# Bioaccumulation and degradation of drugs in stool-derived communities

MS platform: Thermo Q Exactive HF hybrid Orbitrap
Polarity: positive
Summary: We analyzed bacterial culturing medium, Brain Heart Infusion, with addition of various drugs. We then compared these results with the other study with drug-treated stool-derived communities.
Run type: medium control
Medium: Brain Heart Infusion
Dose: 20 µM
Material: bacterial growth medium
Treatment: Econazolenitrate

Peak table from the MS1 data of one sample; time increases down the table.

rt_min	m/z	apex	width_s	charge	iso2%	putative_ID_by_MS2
0.43	109.0763	8.5e7	2	1	-	C6H9N2+
0.43	211.1442	7.5e7	2	1	-
0.43	110.0203	2.2e7	6	-	-
0.43	98.5124	1.8e7	1	-	-
0.43	121.0683	1.7e7	2	1	4	C5H13OS+
0.43	352.0955	1.5e7	2	1	-
0.43	95.7559	1.0e7	2	-	-
0.43	95.2567	1.0e7	2	-	-
0.43	102.1280	1.0e7	4	1	-	C6H16N+
0.43	287.8888	1.0e7	2	1	13
0.43	95.2587	7.5e6	2	-	-
0.43	95.7579	7.0e6	2	-	-
0.43	111.0919	6.5e6	2	-	-
0.43	383.0584	6.4e6	2	1	-
0.43	84.0812	6.2e6	1	-	-
0.43	305.8993	5.9e6	3	-	-
0.43	763.0550	5.6e6	1	-	-
0.43	154.9903	5.4e6	7	-	-
0.43	167.1180	5.4e6	3	1	-
0.43	193.1699	5.0e6	1	-	-
0.44	197.1286	2.8e7	8	-	-
0.44	328.9154	1.9e7	2	1	12
0.44	345.0532	8.3e6	3	1	-
0.44	60.0450	6.5e6	8	-	-
0.44	245.1285	4.6e7	3	1	-
0.44	105.0372	8.6e6	5	-	-
0.45	229.1007	2.0e7	7	1	-	C10H17N2O2S+
0.45	156.1020	7.4e6	6	1	-	C8H14NO2+
0.45	144.0479	6.8e6	5	-	-
0.45	153.1023	1.3e7	6	1	-	C8H13N2O+
0.45	152.0707	7.9e6	7	1	-	C8H10NO2+
0.45	329.0253	5.0e6	3	1	-
0.46	165.1024	1.3e7	3	1	-	C9H13N2O+
0.46	338.0799	6.5e6	5	1	-
0.46	114.0916	4.9e6	3	-	-
0.47	142.0864	9.8e6	7	1	-
0.47	96.0448	7.2e6	6	1	-
0.49	257.1432	5.5e6	11	-	-	C11H21N4OS+
0.51	125.0711	5.2e6	8	1	-	C6H9N2O+
0.51	241.1548	1.1e7	4	1	-	C12H21N2O3+
0.52	110.0203	9.1e6	6	-	-
0.52	202.1439	7.9e6	2	1	-	C10H20NO3+
0.53	93.0373	1.6e7	3	1	6
0.53	98.5124	5.7e6	2	-	-
0.53	139.0867	3.6e7	5	1	-	C7H11N2O+
0.53	195.1130	1.3e7	4	1	-	C10H15N2O2+
0.53	79.0217	8.9e6	1	-	-
0.54	86.0605	2.4e7	2	1	-
0.54	430.2010	9.5e6	2	1	3	C19H32N3O6S+
0.54	227.1391	7.3e6	4	1	-	C11H19N2O3+
0.54	181.0973	5.3e6	4	1	-	C9H13N2O2+
0.55	118.0865	8.5e6	36	-	-
0.55	114.0552	7.5e6	4	1	-	C5H8NO2+
0.55	100.0760	1.0e8	4	1	-
0.55	81.0174	2.0e7	1	-	-
0.55	361.0483	4.9e6	2	1	-
0.56	219.9726	4.3e7	3	1	4
0.56	178.9460	1.4e7	3	-	-
0.56	261.1235	1.2e7	2	1	-	cyclo(tyrosyl-prolyl), C14H16N2O3 [M+H]+
0.57	80.0250	7.9e7	1	-	-
0.57	79.0343	2.9e7	1	-	-
0.57	381.0324	2.1e7	2	1	106
0.57	385.0262	5.8e6	2	-	-
0.57	135.4995	5.7e6	2	-	-
0.58	79.0149	5.3e6	2	-	-
0.58	258.9555	5.1e6	5	-	-
0.59	144.9879	2.3e7	5	-	-
0.60	256.9600	6.7e7	6	-	-
0.60	79.0216	5.5e9	5	1	6
0.60	80.0211	4.9e7	3	1	19
0.60	63.9983	2.6e7	7	-	-
0.60	61.0112	2.4e7	5	-	-
0.60	120.0480	1.1e7	9	-	-
0.61	80.0250	1.4e8	6	-	-
0.61	157.0352	8.4e8	5	1	9	C4H13O2S2+
0.61	80.0211	4.9e7	2	1	19
0.61	158.0346	1.4e7	5	-	-
0.61	101.0035	5.3e6	5	-	-
0.61	254.9646	5.0e6	5	-	-
0.62	81.0175	3.2e8	3	-	-
0.63	80.0211	4.9e7	4	-	-
0.63	79.0258	2.3e7	5	-	-
0.64	79.0239	1.0e8	1	-	-
0.64	79.0194	2.9e7	7	-	-
0.64	79.0096	2.6e7	2	-	-
0.64	79.0264	1.4e7	2	-	-
0.65	81.0174	3.2e8	4	-	-
0.65	79.0344	3.6e7	5	-	-
0.66	123.0555	8.6e7	5	1	-	Nicotinamide, C6H6N2O [M+H]+
0.66	79.0244	5.0e7	4	-	-
0.67	273.9500	5.4e6	4	-	-
0.68	110.0603	3.1e7	10	-	-	C6H8NO+
0.69	79.0216	4.0e9	4	-	-
0.70	261.1235	2.9e7	3	1	-	cyclo(tyrosyl-prolyl), C14H16N2O3 [M+H]+
0.70	167.0816	5.7e6	4	-	-	C8H11N2O2+
0.71	199.1078	1.3e7	3	1	-
0.71	218.1387	7.1e6	5	1	-	C10H20NO4+
0.71	183.1129	6.0e6	7	-	-	C9H15N2O2+
0.71	169.0972	7.9e6	5	-	-	C8H13N2O2+
0.72	81.0175	1.1e8	3	-	-
